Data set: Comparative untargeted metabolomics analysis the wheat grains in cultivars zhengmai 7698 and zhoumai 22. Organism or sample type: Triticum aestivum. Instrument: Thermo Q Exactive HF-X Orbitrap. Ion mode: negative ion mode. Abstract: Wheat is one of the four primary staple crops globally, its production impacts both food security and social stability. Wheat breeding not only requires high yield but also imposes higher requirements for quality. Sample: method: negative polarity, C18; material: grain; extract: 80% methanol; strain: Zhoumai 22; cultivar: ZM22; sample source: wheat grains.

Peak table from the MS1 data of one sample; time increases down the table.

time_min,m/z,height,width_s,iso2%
6.09,286.9769,1.7e6,5,-
6.09,340.1849,1.6e6,3,-
6.10,405.0170,7.5e6,34,-
6.10,486.2712,5.0e6,5,-
6.10,269.0460,4.0e6,5,-
6.10,299.0563,3.4e6,4,-
6.10,159.1018,2.9e6,3,-
6.10,711.3576,1.8e6,5,-
6.11,689.3762,8.7e6,7,25
6.11,298.9946,5.1e6,62,-
6.11,365.0044,4.2e6,54,-
6.11,296.1480,2.4e6,2,-
6.11,175.1121,2.3e6,2,-
6.11,180.9886,2.2e6,11,-
6.11,250.1423,2.1e6,2,-
6.12,339.1813,8.5e6,5,-
6.12,549.3286,7.2e6,5,-
6.12,733.3661,7.0e6,8,27
6.12,335.0135,4.4e6,41,-
6.12,393.1898,4.3e6,9,-
6.12,339.0869,3.5e6,5,-
6.12,377.0232,2.8e6,52,-
6.12,239.0903,2.0e6,3,-
6.12,383.0775,2.0e6,3,-
6.12,281.0234,2.0e6,72,-
6.12,379.2968,1.8e6,2,-
6.12,385.2236,1.4e6,6,-
6.13,358.9949,7.2e6,38,-
6.13,391.0014,6.4e6,48,-
6.13,423.0078,6.2e6,43,-
6.13,171.1019,5.8e6,6,-
6.13,272.9968,5.1e6,45,-
6.13,403.0208,4.3e6,41,-
6.13,327.0071,4.1e6,42,-
6.13,313.0102,4.0e6,53,-
6.13,312.9918,3.9e6,49,-
6.13,435.0272,3.4e6,45,-
6.13,481.0122,3.3e6,51,-
6.13,401.0414,2.7e6,33,-
6.13,269.0216,2.6e6,31,-
6.13,525.0186,2.3e6,50,-
6.13,327.1814,2.2e6,4,-
6.13,361.1295,1.9e6,2,-
6.13,755.3480,1.8e6,4,-
6.14,213.1128,5.1e6,6,-
6.14,395.0139,4.0e6,51,-
6.14,649.3809,3.1e6,9,-
6.14,235.0950,3.0e6,5,-
6.14,507.0278,2.1e6,54,-
6.14,169.1227,1.7e6,4,-
6.14,541.0334,1.5e6,4,-
6.15,323.1865,5.5e6,15,-
6.15,385.0107,4.5e6,42,-
6.15,391.1741,2.3e6,5,-
6.15,329.0226,2.2e6,49,-
6.16,431.0987,5.3e6,4,-
6.16,259.0613,4.0e6,4,-
6.16,397.0929,3.2e6,4,-
6.16,275.0129,2.5e6,48,-
6.16,577.0318,1.5e6,22,-
6.16,715.3531,1.5e6,3,-
6.17,647.3657,9.7e6,8,-
6.17,324.9920,5.5e6,48,-
6.17,290.9876,4.2e6,36,-
6.17,293.0037,3.8e6,50,-
6.17,416.9990,3.6e6,64,-
6.17,406.2896,1.6e6,3,-
6.18,344.9978,4.5e6,43,-
6.18,427.0206,3.1e6,46,-
6.18,209.1179,2.5e6,7,-
6.18,373.2497,2.1e6,4,-
6.18,461.0433,2.0e6,36,-
6.19,281.0024,7.1e6,30,-
6.19,320.9978,6.1e6,39,-
6.19,266.9864,5.8e6,30,-
6.19,312.9732,5.8e6,4,-
6.19,278.9874,5.6e6,20,-
6.19,246.9811,5.5e6,9,-
6.19,447.0274,4.8e6,33,-
6.19,419.0328,4.6e6,32,-
6.19,367.0199,3.7e6,37,-
6.19,409.0300,2.4e6,43,-
6.19,389.0232,2.1e6,57,-
6.19,322.9775,1.6e6,6,-
6.19,301.0281,1.4e6,6,-
6.20,253.0507,8.1e6,6,-
6.20,211.1336,7.5e6,5,-
6.20,286.9943,5.6e6,57,-
6.20,357.2548,2.8e6,3,-
6.20,275.0320,1.7e6,5,-
6.21,229.0090,5.0e6,39,-
6.21,343.0190,3.9e6,33,-
6.21,310.9947,3.7e6,52,-
6.21,279.1212,3.6e6,4,-
6.21,382.9953,3.5e6,50,-
6.21,348.9921,3.5e6,58,-
6.21,375.0265,2.3e6,62,-
6.21,274.1120,1.9e6,3,-
6.21,288.1277,1.6e6,2,-
6.22,377.2912,7.6e6,6,-
6.22,300.9917,7.1e6,43,-
6.22,437.0233,6.4e6,37,-
6.22,329.0036,5.9e6,42,-
6.22,469.0297,5.3e6,35,-
6.22,353.0042,4.9e6,45,-
6.22,449.2761,4.4e6,11,-
6.22,315.0074,4.3e6,52,-
6.22,292.9855,4.2e6,48,-
6.22,377.0044,4.2e6,50,-
6.22,316.9860,4.0e6,28,-
6.22,449.0057,4.0e6,57,-
6.22,451.0391,3.7e6,29,-
6.22,307.0184,3.4e6,35,-
6.22,258.9814,3.3e6,23,-
6.22,393.0175,3.2e6,64,-
6.22,261.0156,2.9e6,43,-
6.22,423.2972,2.9e6,10,-
6.22,341.0221,2.2e6,50,-
6.22,449.0431,2.0e6,39,-
6.22,367.0824,1.9e6,3,-
6.22,457.1144,1.6e6,2,-
6.23,356.9985,8.0e6,35,-
6.23,389.0052,5.9e6,42,-
6.23,433.0114,5.5e6,42,-
6.23,421.0115,5.2e6,44,-
6.23,361.0103,5.1e6,49,-
6.23,295.0008,5.0e6,48,-
6.23,334.9953,4.9e6,69,-
6.23,346.9945,4.7e6,47,-
6.23,332.9982,4.7e6,53,-
6.23,345.0163,3.6e6,50,-
6.23,359.0137,3.6e6,42,-
6.23,411.0081,3.6e6,65,-
6.23,399.0262,3.4e6,40,-
6.23,270.9815,3.0e6,40,-
6.23,513.0185,2.7e6,52,-
6.23,349.0289,2.4e6,39,-
6.23,251.0925,2.3e6,3,-
6.23,431.2291,2.1e6,4,-
6.23,455.0332,1.5e6,43,-
6.23,521.0255,1.5e6,8,-
6.24,280.9852,5.8e6,31,-
6.24,367.2106,4.6e6,4,-
6.24,445.0114,3.8e6,47,-
6.24,463.1933,3.5e6,8,-
6.24,319.0185,3.4e6,40,-
6.24,349.1999,2.9e6,6,-
6.24,229.1444,2.8e6,4,-
6.24,433.0472,2.4e6,28,-
6.24,339.0875,2.3e6,4,-
6.24,381.0351,2.0e6,35,-
6.24,595.0223,1.7e6,4,-
6.24,402.9833,1.6e6,42,-
6.25,256.9853,9.3e6,7,-
6.25,325.0092,4.9e6,38,-
6.25,287.0123,4.8e6,37,-
6.25,465.0178,4.7e6,42,-
6.25,556.2335,3.2e6,4,-
6.25,305.0984,3.0e6,4,-
6.25,342.9828,2.8e6,42,-
6.25,236.9791,2.7e6,8,-
6.25,223.1449,2.5e6,4,-
6.25,197.1178,2.4e6,4,-
6.25,535.0214,2.3e6,43,-
6.25,493.0303,1.8e6,45,-
6.25,509.2362,1.5e6,3,-
6.25,305.0030,6.8e6,40,-
6.25,441.2473,4.9e6,5,-
6.25,413.2196,4.4e6,4,-
6.25,338.9886,4.2e6,43,-
6.25,411.0267,2.7e6,50,-
6.25,439.2316,2.4e6,8,-
6.25,656.8861,1.4e6,5,-
6.25,389.2550,1.4e6,3,-
6.26,221.0817,3.4e6,5,-
6.26,293.0221,2.0e6,40,-
6.26,447.2605,1.7e6,4,-
6.27,455.0141,5.5e6,38,-
6.27,359.2808,3.5e6,6,-
6.27,157.0862,2.6e6,4,-
6.27,339.0250,2.1e6,49,-
6.27,391.1744,2.0e6,4,-
6.27,443.0329,1.9e6,35,-
6.27,415.2352,1.7e6,3,-
6.27,559.0414,1.4e6,13,-
6.28,403.2704,9.0e6,8,-
6.28,337.0097,5.3e6,40,-
6.28,374.9891,5.2e6,26,-
6.28,199.1335,4.8e6,5,-
6.28,406.9955,4.5e6,43,-
6.28,479.0338,3.1e6,38,-
6.28,515.2864,2.7e6,35,-
6.28,410.9895,2.3e6,58,-
6.28,457.0307,2.2e6,60,-
6.28,289.1812,2.0e6,4,-
6.28,503.0343,1.4e6,6,-
6.28,453.0367,1.4e6,7,-
6.29,571.3107,4.5e6,7,-
6.29,435.9580,3.3e6,4,-
6.29,467.2245,2.7e6,4,-
